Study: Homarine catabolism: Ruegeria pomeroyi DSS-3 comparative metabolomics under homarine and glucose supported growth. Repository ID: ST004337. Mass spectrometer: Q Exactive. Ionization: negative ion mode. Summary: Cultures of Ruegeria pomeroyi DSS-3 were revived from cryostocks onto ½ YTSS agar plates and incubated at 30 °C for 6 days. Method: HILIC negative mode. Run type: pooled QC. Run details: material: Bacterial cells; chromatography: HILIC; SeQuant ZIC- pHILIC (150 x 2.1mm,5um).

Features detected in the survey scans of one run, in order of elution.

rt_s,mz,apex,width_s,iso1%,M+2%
1492,130.0134,1.5e5,33,-,-
1492,235.0833,6.3e4,7,-,-
1492,112.0027,3.5e5,3,-,-
1492,87.0187,2.6e5,10,-,-
1492,139.0138,2.0e5,58,-,-
1492,123.0299,1.4e5,17,-,-
1492,143.1066,1.3e5,112,-,-
1492,171.0402,1.1e5,46,-,-
1492,61.0172,1.0e5,2,-,-
1492,159.0401,8.3e4,39,-,-
1492,82.0398,3.5e5,19,-,-
1492,120.0555,3.5e5,8,-,-
1492,102.0184,3.3e5,6,-,-
1492,112.0391,2.7e5,3,-,-
1492,104.0241,1.8e5,69,-,-
1492,122.0236,1.4e5,62,-,-
1492,106.0159,8.5e4,1,-,-
1493,115.0388,1.1e5,81,-,-
1493,94.0398,9.9e4,28,-,-
1493,188.0458,7.0e4,13,-,-
1493,129.0294,3.8e5,12,-,-
1493,101.0344,2.8e5,12,-,-
1493,101.0231,2.6e5,6,-,-
1493,181.0723,9.1e4,52,-,-
1493,218.0678,9.0e4,7,-,-
1493,114.0296,7.0e4,33,-,-
1494,112.0266,7.6e4,7,-,-
1494,118.0398,3.7e5,6,-,-
1494,124.0392,1.1e5,72,-,-
1494,117.0197,8.5e4,24,-,-
1494,183.0403,7.7e4,10,-,-
1495,112.0028,3.4e5,3,-,-
1495,117.0294,9.4e4,10,-,-
1495,61.0016,6.0e4,1,-,-
1495,103.0024,1.5e5,18,-,-
1495,61.0172,1.2e5,1,-,-
1495,121.0281,6.6e4,1,-,-
1495,132.0291,8.9e4,14,-,-
1496,117.9274,1.1e5,39,-,-
1496,61.1154,7.5e4,2,-,-
1496,61.0359,6.8e4,3,-,-
1496,61.0039,6.0e4,6,-,-
1496,118.0398,2.9e5,1,-,-
1497,121.0284,8.1e4,2,-,-
1497,129.0294,3.1e5,1,-,-
1497,112.0027,2.8e5,1,-,-
1497,126.0185,2.5e5,25,-,-
1497,61.0168,2.0e5,1,-,-
1497,142.0247,1.0e5,40,-,-
1497,221.0675,9.2e4,1,-,-
1497,126.0661,5.9e4,20,-,-
1497,80.0003,1.6e5,7,-,-
1498,112.0028,2.9e5,1,-,-
1499,80.0003,2.7e5,2,-,-
